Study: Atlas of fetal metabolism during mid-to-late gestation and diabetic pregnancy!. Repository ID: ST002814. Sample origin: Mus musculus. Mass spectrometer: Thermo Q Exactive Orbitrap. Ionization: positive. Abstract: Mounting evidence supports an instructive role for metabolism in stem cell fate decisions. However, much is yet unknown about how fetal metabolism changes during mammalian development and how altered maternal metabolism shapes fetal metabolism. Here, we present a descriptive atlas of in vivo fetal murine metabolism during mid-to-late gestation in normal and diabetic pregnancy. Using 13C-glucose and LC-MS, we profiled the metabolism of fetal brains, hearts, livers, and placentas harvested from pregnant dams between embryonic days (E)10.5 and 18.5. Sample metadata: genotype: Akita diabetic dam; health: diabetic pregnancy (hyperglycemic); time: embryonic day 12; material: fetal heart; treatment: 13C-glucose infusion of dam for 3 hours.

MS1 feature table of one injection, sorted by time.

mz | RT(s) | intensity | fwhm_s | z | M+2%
175.103 | 786 | 3.5e4 | 20 | - | -
175.129 | 786 | 3.4e4 | 27 | - | -
175.150 | 786 | 3.0e4 | 23 | - | -
212.135 | 786 | 2.3e4 | 24 | - | -
175.084 | 786 | 2.2e4 | 13 | - | -
259.074 | 786 | 1.3e4 | 23 | - | -
178.986 | 786 | 1.1e4 | 304 | - | -
195.065 | 786 | 9.4e3 | 468 | - | -
201.123 | 786 | 7.4e3 | 304 | - | -
260.010 | 786 | 7.4e3 | 260 | - | -
536.163 | 786 | 7.2e3 | 116 | - | -
232.117 | 786 | 6.9e3 | 496 | - | -
239.148 | 786 | 6.6e3 | 324 | - | -
100.040 | 786 | 5.8e3 | 153 | - | -
232.190 | 786 | 5.8e3 | 133 | - | -
331.001 | 786 | 5.3e3 | 113 | - | -
180.044 | 789 | 4.7e4 | 441 | - | -
175.136 | 789 | 3.0e4 | 24 | - | -
154.990 | 789 | 1.4e4 | 24 | - | -
244.932 | 789 | 9.8e3 | 68 | - | -
200.183 | 789 | 8.5e3 | 475 | - | -
184.966 | 789 | 7.5e3 | 91 | - | -
415.210 | 789 | 6.8e3 | 116 | - | -
197.153 | 789 | 6.3e3 | 345 | - | -
193.143 | 789 | 6.1e3 | 27 | - | -
272.032 | 789 | 5.6e3 | 57 | - | -
405.221 | 789 | 5.3e3 | 24 | - | -
231.143 | 789 | 5.1e3 | 31 | - | -
139.018 | 793 | 1.3e5 | 444 | - | -
212.074 | 793 | 3.1e4 | 47 | - | -
212.116 | 793 | 2.7e4 | 40 | - | -
212.065 | 793 | 1.4e4 | 20 | - | -
146.117 | 793 | 8.9e3 | 543 | - | -
163.075 | 793 | 6.4e3 | 304 | - | -
180.904 | 793 | 5.9e3 | 291 | - | -
137.071 | 796 | 1.6e5 | 30 | 1 | -
212.071 | 796 | 2.1e4 | 24 | - | -
255.097 | 796 | 1.7e4 | 44 | - | -
193.001 | 796 | 1.0e4 | 332 | - | -
149.059 | 796 | 7.6e3 | 385 | - | -
299.257 | 796 | 7.2e3 | 242 | - | -
153.050 | 796 | 6.2e3 | 328 | - | -
246.242 | 796 | 5.1e3 | 34 | - | -
163.032 | 800 | 2.0e4 | 314 | - | -
108.081 | 800 | 4.7e3 | 31 | - | -
320.217 | 803 | 3.7e4 | 47 | - | -
326.237 | 803 | 9.1e3 | 47 | - | -
322.223 | 803 | 6.3e3 | 31 | - | -
142.938 | 803 | 5.1e3 | 24 | - | -
388.195 | 803 | 4.7e3 | 20 | - | -
279.092 | 803 | 4.2e3 | 79 | - | -
212.060 | 806 | 6.5e4 | 62 | - | -
222.920 | 806 | 1.0e4 | 304 | - | -
266.914 | 806 | 7.6e3 | 64 | - | -
220.132 | 806 | 6.3e3 | 223 | - | -
226.179 | 806 | 6.0e3 | 134 | - | -
262.906 | 806 | 4.8e3 | 52 | - | -
195.974 | 806 | 4.3e3 | 24 | - | -
183.974 | 810 | 6.0e3 | 151 | - | -
189.162 | 813 | 1.4e4 | 21 | - | -
321.220 | 813 | 1.1e4 | 41 | - | -
189.125 | 813 | 1.0e4 | 17 | - | -
233.098 | 813 | 9.2e3 | 21 | - | -
242.999 | 813 | 9.0e3 | 287 | - | -
189.123 | 813 | 7.6e3 | 171 | - | -
342.201 | 813 | 5.7e3 | 100 | - | -
616.174 | 813 | 5.5e3 | 41 | - | -
211.169 | 813 | 5.1e3 | 260 | - | -
261.159 | 813 | 4.5e3 | 21 | - | -
211.116 | 816 | 2.7e4 | 27 | - | -
190.131 | 816 | 2.3e4 | 27 | - | -
144.113 | 816 | 1.4e4 | 31 | - | -
400.222 | 816 | 1.0e4 | 24 | - | -
189.148 | 820 | 6.0e3 | 165 | - | -
171.120 | 820 | 5.1e3 | 110 | - | -
172.169 | 823 | 6.5e3 | 291 | - | -
200.967 | 823 | 5.9e3 | 158 | - | -
91.054 | 823 | 5.1e3 | 134 | - | -
81.017 | 827 | 4.9e3 | 41 | - | -
447.345 | 830 | 5.3e3 | 82 | - | -
213.112 | 830 | 4.2e3 | 114 | - | -
360.905 | 833 | 1.2e4 | 24 | - | -
320.927 | 833 | 7.9e3 | 21 | - | -
194.997 | 833 | 5.8e3 | 79 | - | -
303.901 | 833 | 5.7e3 | 14 | - | -
262.887 | 837 | 1.1e5 | 28 | - | -
274.958 | 837 | 1.1e5 | 24 | - | -
279.914 | 837 | 6.2e4 | 28 | - | -
284.869 | 837 | 5.9e4 | 31 | - | -
212.177 | 837 | 5.5e4 | 72 | - | -
306.851 | 837 | 2.1e4 | 31 | - | -
325.895 | 837 | 1.9e4 | 28 | - | -
473.974 | 837 | 1.5e4 | 31 | - | -
469.019 | 837 | 1.4e4 | 31 | - | -
212.121 | 837 | 1.4e4 | 185 | - | -
212.050 | 837 | 1.4e4 | 28 | - | -
366.909 | 837 | 1.0e4 | 21 | - | -
278.861 | 837 | 9.5e3 | 24 | - | -
300.843 | 837 | 8.6e3 | 24 | - | -
495.956 | 837 | 8.1e3 | 21 | - | -
